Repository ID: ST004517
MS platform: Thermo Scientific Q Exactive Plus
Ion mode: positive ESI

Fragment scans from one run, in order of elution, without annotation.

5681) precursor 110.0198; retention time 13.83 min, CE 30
|Ion m/z|Int. (%)|
|:---|:---|
|87.9481|100|
|61.2308|79|
|77.0131|78|
|51.1331|76|
|102.9924|73|
|67.1893|73|

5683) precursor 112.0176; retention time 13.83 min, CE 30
|Ion m/z|Int. (%)|
|:---|:---|
|67.9230|100|
|67.9191|45|
|97.4270|40|
|97.4206|31|
|58.5785|19|
|56.2090|18|
|50.2588|16|

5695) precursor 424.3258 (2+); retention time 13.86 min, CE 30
|Ion m/z|Int. (%)|
|:---|:---|
|85.1014|100|
|71.0861|89|
|209.1021|53|
|103.0390|52|
|59.0498|52|
|267.1440|51|
|407.3006|46|
|163.0967|40|
|141.1638|29|
|87.0442|28|
|191.0914|25|
|89.0598|18|
|99.1169|17|
|117.0911|14|
|424.3250|13|
|249.1339|11|
|103.0753|10|
|133.0857|10|
|77.0600|7|
|107.0703|6|
|67.8071|6|
|175.1329|5|
|69.0704|5|
|147.0652|5|
|83.0858|4|
|199.2055|4|

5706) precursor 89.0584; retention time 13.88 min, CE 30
|Ion m/z|Int. (%)|
|:---|:---|
|87.0042|100|
|72.9376|36|
|55.9351|8|
|61.0290|7|
|77.9990|6|
|74.9980|6|
|86.0066|6|

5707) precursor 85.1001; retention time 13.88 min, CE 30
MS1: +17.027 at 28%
|Ion m/z|Int. (%)|
|:---|:---|
|67.0173|100|
|74.0595|90|
|69.0700|82|

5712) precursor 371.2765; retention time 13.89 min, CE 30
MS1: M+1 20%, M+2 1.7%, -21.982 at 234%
|Ion m/z|Int. (%)|
|:---|:---|
|371.2769|100|
|371.1793|1|
|371.3745|1|
|371.1989|1|
|371.3551|1|

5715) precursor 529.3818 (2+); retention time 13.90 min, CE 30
|Ion m/z|Int. (%)|
|:---|:---|
|89.0598|100|
|85.1013|69|
|133.0858|60|
|87.0441|40|
|842.5309|37|
|177.1122|24|
|102.0674|15|
|141.1636|14|
|843.5360|14|
|80.0548|12|
|450.7912|11|
|117.0912|10|
|124.0807|9|
|825.5065|9|
|99.1168|9|
|413.2557|9|
|221.1390|9|
|103.0751|8|
|306.7385|7|
|421.7681|7|
|101.0596|7|
|206.1326|6|
|146.0942|6|
|442.2786|6|
|131.0702|6|
|228.1472|6|
|251.6655|6|
|284.7246|5|

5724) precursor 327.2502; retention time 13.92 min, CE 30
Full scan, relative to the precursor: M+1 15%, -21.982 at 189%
|Ion m/z|Int. (%)|
|:---|:---|
|327.2507|100|
|98.9842|1|

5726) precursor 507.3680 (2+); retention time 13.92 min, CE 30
|Ion m/z|Int. (%)|
|:---|:---|
|89.0598|100|
|85.1014|70|
|133.0859|65|
|71.0861|51|
|798.5060|33|
|87.0442|32|
|177.1122|26|
|73.0289|16|
|102.0676|15|
|80.0548|14|
|799.5093|13|
|141.1638|12|
|124.0807|10|
|221.1391|9|
|428.7772|9|
|228.1467|8|
|117.0911|8|
|781.4788|8|
|99.1169|8|
|103.0754|8|
|391.2433|7|
|420.2648|6|
|250.1595|6|
|229.6518|6|
|131.0705|5|
|399.7550|5|
|429.2792|5|
|206.1337|5|

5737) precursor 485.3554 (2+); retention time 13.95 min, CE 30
|Ion m/z|Int. (%)|
|:---|:---|
|89.0597|100|
|85.1013|73|
|71.0860|59|
|133.0858|59|
|754.4785|32|
|87.0441|27|
|177.1121|22|
|73.0288|22|
|369.2299|15|
|102.0675|15|
|228.1462|15|
|80.0547|14|
|141.1637|14|
|398.2515|12|
|124.0806|11|
|755.4811|11|
|221.1386|10|
|99.1168|9|
|737.4529|9|
|406.7649|8|
|103.0753|7|
|206.1332|7|
|243.1517|6|
|250.1596|6|
|117.0909|6|
|306.7377|6|
|73.0652|6|
|377.7433|6|

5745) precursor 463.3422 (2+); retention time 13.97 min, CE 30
|Ion m/z|Int. (%)|
|:---|:---|
|89.0598|100|
|85.1013|71|
|71.0860|66|
|133.0858|59|
|710.4526|26|
|177.1121|24|
|87.0441|23|
|73.0289|21|
|376.2382|17|
|102.0675|17|
|80.0547|17|
|347.2173|15|
|221.1384|11|
|141.1637|11|
|250.1592|10|
|124.0806|10|
|228.1463|10|
|206.1331|9|
|711.4561|9|
|693.4266|8|
|99.1168|8|
|103.0752|7|
|146.0938|7|
|384.7511|7|
|376.7399|6|
|155.0988|6|
|73.0652|6|
|768.4968|5|

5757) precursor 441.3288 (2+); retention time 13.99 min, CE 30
|Ion m/z|Int. (%)|
|:---|:---|
|89.0598|100|
|85.1013|68|
|71.0860|66|
|133.0858|57|
|177.1121|23|
|666.4266|22|
|354.2249|22|
|87.0441|22|
|73.0289|20|
|102.0675|16|
|325.2039|16|
|80.0547|15|
|228.1463|15|
|124.0806|13|
|649.3998|8|
|99.1167|8|
|141.1637|8|
|354.7267|7|
|221.1386|7|
|206.1335|7|
|199.1252|7|
|724.4684|7|
|667.4302|7|
|146.0938|6|
|155.0990|6|
|103.0753|6|
|243.1518|6|
|362.7379|5|

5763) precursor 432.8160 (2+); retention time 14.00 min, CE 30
|Ion m/z|Int. (%)|
|:---|:---|
|89.0597|100|
|85.1013|66|
|133.0858|60|
|71.0860|59|
|177.1120|31|
|73.0289|26|
|87.0441|25|
|228.1463|18|
|115.0753|16|
|80.0547|16|
|102.0675|16|
|666.4261|12|
|124.0806|12|
|117.0908|11|
|221.1383|11|
|199.1254|10|
|206.1332|9|
|325.2041|9|
|354.2253|8|
|243.1526|7|
|141.1637|7|
|99.1168|7|
|103.0752|7|
|155.0989|6|
|649.4015|6|
|73.0653|6|
|184.1196|6|
|228.6480|5|

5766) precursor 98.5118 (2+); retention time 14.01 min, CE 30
|Ion m/z|Int. (%)|
|:---|:---|
|72.9376|100|
|57.9353|70|
|67.8385|58|
|56.9429|46|
|113.9636|29|
|81.0702|26|
|67.8424|19|
|90.9477|18|
|87.0043|15|
|131.9757|9|
|55.1837|9|
|51.8796|8|

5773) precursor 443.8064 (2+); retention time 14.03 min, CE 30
|Ion m/z|Int. (%)|
|:---|:---|
|671.3831|100|
|71.0860|68|
|85.1014|65|
|165.0912|39|
|89.0598|38|
|729.4239|34|
|151.0751|34|
|672.3854|32|
|133.0859|27|
|68.4466|15|
|69.0704|14|
|336.1941|13|
|81.0703|12|
|97.4243|10|
|239.1380|10|
|141.1638|10|
|210.1167|10|
|99.1168|10|
|217.1239|10|
|730.4241|9|
|83.0859|9|
|177.1125|9|
|103.0756|9|
|254.1430|8|
|365.2167|8|
|87.0443|7|
|109.1012|7|
|221.1178|7|

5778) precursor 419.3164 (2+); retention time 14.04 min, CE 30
|Ion m/z|Int. (%)|
|:---|:---|
|89.0598|100|
|71.0860|70|
|85.1014|67|
|133.0859|57|
|332.2121|33|
|177.1122|24|
|87.0442|21|
|59.0498|21|
|73.0289|20|
|622.4011|16|
|80.0548|16|
|303.1911|16|
|102.0676|15|
|250.1597|12|
|221.1387|12|
|124.0806|11|
|332.7140|9|
|206.1333|9|
|141.1638|9|
|605.3745|9|
|155.0991|8|
|680.4424|8|
|99.1168|7|
|228.1466|7|
|623.4026|5|
|103.0754|5|
|73.0652|5|
|199.1251|5|

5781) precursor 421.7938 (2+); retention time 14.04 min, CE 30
|Ion m/z|Int. (%)|
|:---|:---|
|627.3563|100|
|71.0861|77|
|85.1014|73|
|685.3979|41|
|89.0598|39|
|628.3613|28|
|133.0859|22|
|59.0498|18|
|232.1299|16|
|314.1822|13|
|343.2033|13|
|217.1247|13|
|686.4004|12|
|141.1636|10|
|99.1169|10|
|177.1115|8|
|195.1105|8|
|210.1165|8|
|83.0858|8|
|103.0753|8|
|173.0987|7|
|825.5546|6|
|151.0848|6|
|73.0653|6|
|166.0904|5|
|188.1037|5|
|265.1898|5|
|69.7067|5|

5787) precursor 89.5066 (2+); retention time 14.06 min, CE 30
|Ion m/z|Int. (%)|
|:---|:---|
|113.9637|100|
|87.0042|75|
|131.9742|62|
|72.9376|27|
|98.5120|23|
|154.9903|16|
|96.0093|13|
|108.9583|12|
|115.9641|10|
|88.0042|6|
|77.9991|5|
|116.9719|5|
|75.4966|5|
|55.9350|4|
|97.0095|4|

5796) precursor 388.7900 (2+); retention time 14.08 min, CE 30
|Ion m/z|Int. (%)|
|:---|:---|
|89.0598|100|
|85.1014|71|
|71.0860|64|
|133.0859|57|
|57.0706|54|
|67.9146|39|
|59.0498|29|
|73.0290|22|
|177.1122|21|
|87.0442|19|
|80.0547|18|
|102.0675|18|
|228.1460|12|
|97.4277|12|
|310.1995|9|
|97.4212|9|
|124.0808|9|
|371.2266|8|
|199.1255|8|
|561.3444|8|
|221.1382|7|
|313.5594|7|
|340.4720|6|
|371.1843|6|
|315.4238|6|
|283.1733|6|
|71.6644|6|
|93.7556|5|

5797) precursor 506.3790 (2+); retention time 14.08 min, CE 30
|Ion m/z|Int. (%)|
|:---|:---|
|117.0910|100|
|175.1330|44|
|89.0598|34|
|233.1747|25|
|105.0699|23|
|87.0442|19|
|115.0754|16|
|762.5629|13|
|291.2164|11|
|85.1013|11|
|133.0860|10|
|101.0599|9|
|71.0859|9|
|99.0805|9|
|704.5140|9|
|108.0858|8|
|349.2581|7|
|646.4692|7|
|101.0963|6|
|820.5972|6|
|157.1224|5|
|147.1019|5|
|195.0025|5|
|204.1538|5|
|137.1065|5|
|223.1546|4|
|118.0944|4|

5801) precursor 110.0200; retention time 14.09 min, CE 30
|Ion m/z|Int. (%)|
|:---|:---|
|98.5659|100|
|51.4432|86|

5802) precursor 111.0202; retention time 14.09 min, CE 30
|Ion m/z|Int. (%)|
|:---|:---|
|97.4241|100|
|79.6355|15|
|70.7805|14|

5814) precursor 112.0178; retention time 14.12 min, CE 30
|Ion m/z|Int. (%)|
|:---|:---|
|67.9573|100|
|97.4224|49|
|90.8107|17|
|83.8778|14|
|63.3325|13|
|58.2087|13|

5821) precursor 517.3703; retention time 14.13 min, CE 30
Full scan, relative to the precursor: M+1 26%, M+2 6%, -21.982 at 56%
|Ion m/z|Int. (%)|
|:---|:---|
|517.3707|100|
|59.0497|1|

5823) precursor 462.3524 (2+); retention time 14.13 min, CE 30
|Ion m/z|Int. (%)|
|:---|:---|
|117.0909|100|
|175.1328|56|
|233.1747|34|
|89.0598|27|
|87.0441|19|
|71.0860|17|
|133.0860|15|
|85.1012|15|
|115.0753|13|
|291.2161|12|
|99.0805|11|
|108.0855|9|
|204.1547|9|
|165.0910|9|
|445.3253|8|
|349.2569|7|
|445.8283|6|
|262.1959|6|
|652.4108|6|
|101.0960|6|
|118.0942|5|
|657.4755|5|
|733.5518|4|

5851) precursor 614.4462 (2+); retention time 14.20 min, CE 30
|Ion m/z|Int. (%)|
|:---|:---|
|614.4464|100|
|89.0597|52|
|133.0858|35|
|85.1014|34|
|87.0441|33|
|103.0389|25|
|117.0910|20|
|177.1119|11|
|101.0599|10|
|141.1638|10|
|597.4178|7|
|175.1332|7|
|115.0755|6|
|147.0653|5|
|99.1167|5|
|131.0696|5|
|110.0359|4|
|193.0491|4|
|341.1791|4|
|399.2213|4|
|103.0753|4|
|191.0908|3|
|206.0575|3|
|233.1746|3|
|323.1700|3|
|457.2634|3|
|175.0960|3|
|99.0803|3|

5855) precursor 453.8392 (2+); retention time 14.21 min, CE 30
|Ion m/z|Int. (%)|
|:---|:---|
|117.0909|100|
|89.0598|73|
|175.1328|59|
|437.3471|56|
|71.0860|54|
|85.1013|54|
|87.0441|50|
|133.0858|48|
|233.1748|36|
|108.0857|27|
|115.0754|24|
|239.1490|22|
|297.1906|21|
|99.0804|17|
|204.1541|16|
|157.1223|12|
|291.2167|12|
|177.1123|11|
|141.1637|10|
|137.1067|10|
|67.9836|9|
|101.0960|9|
|166.1273|8|
|103.0754|8|
|99.1170|7|
|367.2697|5|
|262.1953|5|
|221.1380|5|

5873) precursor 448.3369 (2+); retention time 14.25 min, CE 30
|Ion m/z|Int. (%)|
|:---|:---|
|89.0598|100|
|85.1014|88|
|71.0860|81|
|133.0859|71|
|177.1120|29|
|87.0441|26|
|680.4414|19|
|206.1331|17|
|361.2324|17|
|250.1592|17|
|73.0289|16|
|80.0548|16|
|102.0676|16|
|124.0805|15|
|141.1637|14|
|221.1391|11|
|332.2115|11|
|103.0752|11|
|191.1071|11|
|99.1169|10|
|361.7355|10|
|276.2115|9|
|228.1463|9|
|284.7249|8|
|738.4797|8|
|430.3450|8|
|146.0939|7|
|117.0914|7|

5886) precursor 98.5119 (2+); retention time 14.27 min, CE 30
|Ion m/z|Int. (%)|
|:---|:---|
|72.9376|100|
|57.9354|94|
|56.9430|43|
|90.9477|39|
|81.0702|39|
|113.9637|26|
|55.9352|16|
|116.9718|15|
|78.5970|14|
|122.4560|13|
|104.6306|12|
|57.8882|12|
|58.2079|12|
|55.3837|11|

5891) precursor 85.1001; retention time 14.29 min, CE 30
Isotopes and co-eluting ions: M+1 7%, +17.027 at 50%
|Ion m/z|Int. (%)|
|:---|:---|
|68.0765|100|
|70.2442|15|

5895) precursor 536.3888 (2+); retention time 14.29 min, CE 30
|Ion m/z|Int. (%)|
|:---|:---|
|89.0598|100|
|85.1014|79|
|133.0859|49|
|117.0911|38|
|798.5062|32|
|87.0442|31|
|101.0597|28|
|856.5428|22|
|141.1636|21|
|177.1123|19|
|429.3189|13|
|299.0620|10|
|799.5064|10|
|175.1335|9|
|99.1168|8|
|781.4785|8|
|221.1394|8|
|131.0704|7|
|207.6396|7|
|102.0674|6|
|118.0944|6|
|233.1742|6|
|145.0858|6|
|103.0757|6|
|86.1047|5|
|857.5579|5|
|83.0859|5|
|839.5225|5|

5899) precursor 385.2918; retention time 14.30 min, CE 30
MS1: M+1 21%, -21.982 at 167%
|Ion m/z|Int. (%)|
|:---|:---|
|385.2923|100|
|67.9052|1|

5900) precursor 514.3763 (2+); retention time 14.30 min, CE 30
|Ion m/z|Int. (%)|
|:---|:---|
|85.1013|100|
|89.0598|88|
|193.0495|75|
|133.0858|54|
|754.4784|27|
|87.0441|21|
|141.1637|19|
|497.3947|17|
|812.5211|15|
|177.1119|15|
|117.0909|12|
|99.1168|12|
|86.1045|10|
|357.1555|9|
|755.4782|9|
|73.0290|8|
|737.4533|8|
|813.5250|8|
|90.0630|7|
|134.0892|6|
|72.0894|6|
|103.0752|6|
|149.0231|5|

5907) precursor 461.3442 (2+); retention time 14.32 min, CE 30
|Ion m/z|Int. (%)|
|:---|:---|
|115.0755|100|
|117.0911|45|
|175.1331|24|
|87.0442|21|
|97.0649|18|
|233.1750|16|
|99.0804|11|
|157.1222|9|
|101.0964|9|
|108.0859|9|
|165.0914|9|
|173.1173|7|
|116.0788|6|
|204.1549|5|
|133.0859|5|
|291.2162|5|
|240.6800|4|
|262.1957|4|
|191.1277|4|
|71.0859|4|

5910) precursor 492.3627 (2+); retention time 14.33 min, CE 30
|Ion m/z|Int. (%)|
|:---|:---|
|89.0598|100|
|85.1014|86|
|71.0861|72|
|133.0859|56|
|710.4538|34|
|87.0442|28|
|768.4949|18|
|177.1123|18|
|117.0911|16|
|141.1638|16|
|693.4274|12|
|99.1169|10|
|711.4559|10|
|73.0289|10|
|101.0598|9|
|769.4954|7|
|131.0706|6|
|221.1387|6|
|80.0547|5|
|102.0676|5|
|103.0752|5|
|376.2376|4|
|313.7461|4|
|73.0653|4|

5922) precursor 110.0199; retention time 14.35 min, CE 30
|Ion m/z|Int. (%)|
|:---|:---|
|57.9508|100|
|77.7339|98|
|65.3377|93|

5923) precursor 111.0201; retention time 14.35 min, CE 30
|Ion m/z|Int. (%)|
|:---|:---|
|68.3931|100|
|97.4249|59|
|84.3561|22|
|94.9560|20|
|65.7329|20|

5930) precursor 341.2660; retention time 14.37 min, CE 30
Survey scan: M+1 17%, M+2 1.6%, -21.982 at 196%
|Ion m/z|Int. (%)|
|:---|:---|
|341.2664|100|
|341.3543|1|
|341.1797|1|
|341.1995|1|

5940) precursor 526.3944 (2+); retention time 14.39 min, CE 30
|Ion m/z|Int. (%)|
|:---|:---|
|526.3941|100|
|85.1013|61|
|73.0289|48|
|89.0597|43|
|133.0859|24|
|283.1752|20|
|141.1638|12|
|311.1702|10|
|177.1121|10|
|205.1072|8|
|99.1168|7|
|117.0911|6|
|481.3739|5|
|369.2119|5|
|341.2175|5|
|87.0441|4|
|341.3048|4|
|509.4004|3|
|293.1592|3|
|103.0752|3|
|83.0858|2|

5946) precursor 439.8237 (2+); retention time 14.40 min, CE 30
|Ion m/z|Int. (%)|
|:---|:---|
|89.0597|100|
|71.0860|67|
|85.1013|59|
|133.0858|44|
|87.0441|36|
|177.1124|18|
|117.0911|16|
|67.8230|11|
|97.4243|11|
|622.4006|9|
|605.3731|9|
|86.1047|9|
|99.1170|9|
|73.0289|8|
|141.1640|8|
|67.8269|7|
|680.4411|7|
|221.1384|7|
|102.0675|5|
|69.0703|5|
|283.1744|5|
|115.0758|5|
|83.0858|4|
|422.3546|4|
|423.3318|4|
|131.0700|4|

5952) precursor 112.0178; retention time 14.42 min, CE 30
|Ion m/z|Int. (%)|
|:---|:---|
|67.8724|100|
|67.8683|88|
|97.4273|68|
|97.4205|59|
|100.8664|32|
|55.9643|28|
|72.2732|26|
|72.2685|25|
|94.8288|25|
|57.1019|24|
|54.6773|24|

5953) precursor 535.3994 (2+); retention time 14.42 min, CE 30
|Ion m/z|Int. (%)|
|:---|:---|
|117.0909|100|
|175.1328|52|
|233.1748|43|
|115.0753|39|
|101.0597|34|
|87.0441|27|
|89.0598|23|
|99.0805|15|
|291.2159|14|
|101.0962|11|
|157.1225|11|
|349.2585|9|
|762.5576|8|
|407.3008|8|
|820.5960|8|
|133.0855|7|
|299.0634|6|
|108.0857|6|
|526.8860|6|
|118.0945|6|
|262.1965|6|
|119.0852|6|
|704.5147|5|
|97.0648|5|
|147.1015|5|
|205.1439|5|
|263.1861|4|
|465.3387|4|

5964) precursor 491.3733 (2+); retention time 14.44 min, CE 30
|Ion m/z|Int. (%)|
|:---|:---|
|117.0910|100|
|175.1331|55|
|233.1750|34|
|115.0754|18|
|87.0442|16|
|291.2166|13|
|204.1544|11|
|99.0806|10|
|474.3492|9|
|407.3021|9|
|108.0858|8|
|262.1965|8|
|89.0598|8|
|101.0960|7|
|157.1232|7|
|165.0913|6|
|732.5401|6|
|349.2592|6|
|68.2178|6|
|101.0598|5|
|790.5865|4|
|118.0946|4|
|674.5056|4|
|133.0860|4|
|97.4246|4|

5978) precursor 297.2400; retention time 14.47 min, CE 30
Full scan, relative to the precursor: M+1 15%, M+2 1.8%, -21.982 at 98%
|Ion m/z|Int. (%)|
|:---|:---|
|297.2401|100|
|68.7158|1|

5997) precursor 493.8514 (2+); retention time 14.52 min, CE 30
|Ion m/z|Int. (%)|
|:---|:---|
|117.0910|100|
|737.5019|72|
|679.4592|66|
|186.1237|63|
|795.5422|47|
|81.0313|42|
|175.1330|36|
|215.1451|29|
|738.5035|27|
|621.4192|27|
|115.0752|26|
|157.1031|25|
|233.1745|25|
|244.1656|24|
|389.2504|23|
|85.1013|21|
|71.0859|21|
|796.5513|21|
|89.0598|20|
|447.2930|19|
|680.4629|16|
|505.3347|15|
|563.3749|14|
|291.2167|13|
|87.0442|13|
|313.1992|12|
|133.0855|12|
|215.6465|11|

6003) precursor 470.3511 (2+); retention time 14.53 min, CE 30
|Ion m/z|Int. (%)|
|:---|:---|
|89.0598|100|
|85.1013|71|
|71.0860|67|
|133.0858|55|
|117.0911|20|
|666.4272|19|
|608.3853|19|
|177.1122|18|
|591.3577|17|
|87.0443|16|
|141.1636|14|
|99.1167|8|
|609.3885|8|
|667.4282|6|
|649.3984|6|
|724.4694|6|
|83.0857|5|
|69.0703|5|
|592.3599|5|
|90.0630|5|
|73.0287|4|
|453.3672|4|
|221.1380|4|

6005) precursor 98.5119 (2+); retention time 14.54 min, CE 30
|Ion m/z|Int. (%)|
|:---|:---|
|67.7827|100|
|57.9354|44|
|72.9376|35|
|81.0702|22|
|56.9428|20|
|67.7789|20|
|90.9478|16|
|87.0043|13|
|154.7481|12|
|82.0217|11|
|72.8346|11|
|62.9031|11|
|129.2726|11|
|66.0743|10|
|116.9721|10|

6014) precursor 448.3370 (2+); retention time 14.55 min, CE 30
|Ion m/z|Int. (%)|
|:---|:---|
|89.0598|100|
|85.1013|75|
|71.0860|73|
|133.0859|56|
|547.3318|22|
|622.3997|22|
|177.1124|21|
|564.3583|18|
|117.0909|17|
|87.0443|16|
|141.1637|14|
|99.1170|11|
|605.3734|11|
|67.9436|10|
|680.4413|8|
|221.1388|6|
|548.3343|6|
|623.4052|5|
|565.3625|5|
|134.0890|5|
|97.4267|5|
|73.0291|4|
|83.0858|4|

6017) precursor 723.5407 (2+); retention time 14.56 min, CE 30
|Ion m/z|Int. (%)|
|:---|:---|
|117.0909|100|
|115.0753|61|
|175.1329|59|
|133.0859|43|
|110.0362|43|
|233.1750|42|
|193.0495|30|
|157.1223|24|
|206.0574|21|
|291.2176|18|
|149.0233|17|
|177.1120|14|
|237.0760|13|
|108.0858|12|
|241.6877|10|
|262.1964|10|
|281.1023|10|
|101.0598|9|
|407.3009|9|
|212.6681|9|
|299.7302|9|
|349.2574|9|
|425.3120|8|
|715.0288|8|
|270.7092|8|
|101.0963|7|
|184.0448|7|
|328.7508|7|

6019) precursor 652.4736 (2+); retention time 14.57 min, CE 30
|Ion m/z|Int. (%)|
|:---|:---|
|117.0910|100|
|175.1330|53|
|115.0753|31|
|233.1749|26|
|133.0858|26|
|101.0596|24|
|237.0761|17|
|99.0803|12|
|177.1120|12|
|110.0362|11|
|938.6646|11|
|193.0493|11|
|996.7057|10|
|291.2164|9|
|283.1750|8|
|880.6249|8|
|157.1218|8|
|97.4257|7|
|101.0963|7|
|822.5757|6|
|281.1022|6|
|1054.7485|5|
|149.0239|5|
|131.0707|5|
|764.5347|5|
|341.2189|5|
|652.4697|5|
|643.9539|4|

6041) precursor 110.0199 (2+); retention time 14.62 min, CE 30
|Ion m/z|Int. (%)|
|:---|:---|
|67.8234|100|
|97.4265|76|
|67.8193|52|
|193.5033|20|
|101.4111|20|
|105.9127|18|
|89.8980|18|
|51.9465|18|
|60.9238|17|
